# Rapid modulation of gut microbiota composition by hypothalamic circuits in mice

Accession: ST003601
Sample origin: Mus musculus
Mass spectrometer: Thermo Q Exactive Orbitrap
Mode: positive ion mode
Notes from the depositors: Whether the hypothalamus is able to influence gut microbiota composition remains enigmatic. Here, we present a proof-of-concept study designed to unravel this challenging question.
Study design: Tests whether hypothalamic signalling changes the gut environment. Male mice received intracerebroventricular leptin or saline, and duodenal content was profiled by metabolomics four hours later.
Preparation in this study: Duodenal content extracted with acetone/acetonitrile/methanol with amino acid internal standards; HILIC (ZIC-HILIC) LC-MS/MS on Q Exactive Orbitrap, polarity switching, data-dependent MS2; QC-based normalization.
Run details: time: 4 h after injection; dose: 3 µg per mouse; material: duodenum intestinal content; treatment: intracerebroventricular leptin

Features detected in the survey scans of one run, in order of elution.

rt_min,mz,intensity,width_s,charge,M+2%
20.45,208.0393,4.4e5,39,1,-
20.45,225.0293,3.2e5,48,-,-
20.45,193.9737,2.7e5,45,-,-
20.45,184.0029,2.5e5,51,-,-
20.45,102.0339,1.9e5,35,-,-
20.45,110.0600,1.3e5,58,-,-
20.45,227.0337,1.2e5,39,-,-
20.45,142.0975,9.3e4,19,-,-
20.45,268.9802,8.1e4,64,-,-
20.45,186.0073,8.0e4,42,-,-
20.45,210.9637,7.9e4,64,-,-
20.45,171.0056,6.5e4,35,-,-
20.45,220.9344,6.3e4,55,-,-
20.45,140.0015,6.2e4,42,-,-
20.45,213.0182,5.4e4,45,-,-
20.45,312.9426,5.2e4,51,-,-
20.45,203.0086,4.7e4,48,-,-
20.45,222.0549,4.3e4,32,-,-
20.45,237.9245,4.1e4,58,-,-
20.45,376.3414,3.8e4,534,-,-
20.45,241.0491,3.5e4,19,-,-
20.45,174.1600,3.4e4,13,-,-
20.45,200.0229,3.2e4,35,-,-
20.50,125.9859,2.7e5,39,-,-
20.50,122.5470,1.2e5,45,-,-
20.50,296.9704,6.6e4,29,-,-
20.50,313.9605,4.5e4,35,-,-
20.50,255.9439,3.6e4,29,-,-
20.50,183.9448,3.5e4,45,-,-
20.55,129.1385,1.3e5,19,-,-
20.55,83.0810,1.1e5,29,-,-
20.61,139.0178,7.1e4,42,-,-
20.66,168.0161,1.6e5,39,-,-
20.66,251.9901,5.3e4,48,-,-
20.66,241.9613,4.3e4,74,-,-
20.66,244.0350,3.5e4,39,-,-
20.72,186.0185,9.5e4,51,-,-
20.77,137.0458,1.7e6,113,-,-
20.77,83.0399,1.3e5,45,-,-
20.77,154.0610,4.4e4,402,-,-
20.82,82.0481,5.6e5,100,-,-
20.82,155.0926,4.4e4,26,-,-
20.88,132.1071,3.3e4,61,-,-
20.98,81.0472,9.1e4,71,-,-
21.09,114.0336,5.7e4,138,-,-
21.09,105.1103,3.8e4,35,-,-
21.14,104.0706,1.3e6,145,-,-
21.14,83.0578,3.0e5,48,-,-
21.20,114.0622,1.8e5,51,-,-
21.25,144.9821,1.3e6,29,-,-
21.25,88.0757,9.3e5,29,-,-
21.25,79.9898,5.5e5,93,-,-
21.25,194.1176,2.2e5,841,-,-
21.25,396.3104,4.4e4,440,-,-
21.25,611.5432,4.2e4,408,-,-
21.25,506.4929,3.6e4,22,-,-
21.25,369.2630,3.4e4,357,-,-
21.25,213.1232,3.3e4,167,-,-
21.30,635.5435,6.0e4,485,-,-
21.30,138.0549,4.5e4,154,-,-
21.36,114.0622,2.0e5,187,-,-
21.36,83.0804,1.2e5,35,-,-
21.36,639.5741,4.1e4,354,-,-
21.46,85.0761,3.8e4,93,-,-
21.52,172.1524,4.5e4,569,-,-
21.57,636.5546,4.3e4,444,-,-
21.57,83.0696,3.4e4,32,-,-
21.68,89.1073,9.7e5,10,1,-
21.73,79.9897,5.4e5,16,-,-
21.73,238.0991,6.6e4,357,-,-
21.78,116.0706,1.5e6,39,-,-
21.78,144.9821,1.3e6,23,-,-
21.78,72.0809,1.0e6,26,1,-
21.78,88.0757,9.1e5,67,-,-
21.78,168.1230,1.6e5,700,-,-
21.78,110.0600,1.5e5,142,-,-
21.84,83.0579,3.2e5,80,-,-
21.89,79.9898,5.2e5,77,-,-
21.89,151.0964,1.8e5,703,-,-
21.89,441.3399,3.4e4,244,-,-
22.11,144.9821,1.2e6,16,-,-
22.11,114.0687,2.9e5,13,-,-
22.11,135.0028,6.4e4,83,-,-
22.16,100.0757,1.8e6,16,-,-
22.21,83.0405,1.2e5,39,-,-
22.27,177.1022,2.3e5,19,-,-
22.27,147.0845,4.6e4,58,-,-
22.27,75.0571,4.3e4,424,-,-
22.32,115.0695,1.1e6,45,-,-
22.32,130.1590,8.6e5,19,-,-
22.32,114.0627,2.0e5,13,-,-
22.32,180.0867,7.5e4,16,-,-
22.32,114.0729,6.5e4,19,-,-
22.32,174.9533,3.3e4,183,-,-
22.32,124.0393,3.2e4,412,-,-
22.32,355.3393,3.2e4,145,-,-
22.37,174.1349,4.6e4,13,-,-
22.37,267.9624,3.3e4,203,-,-
22.43,373.3137,3.4e4,537,-,-
22.53,198.0042,3.2e4,257,-,-
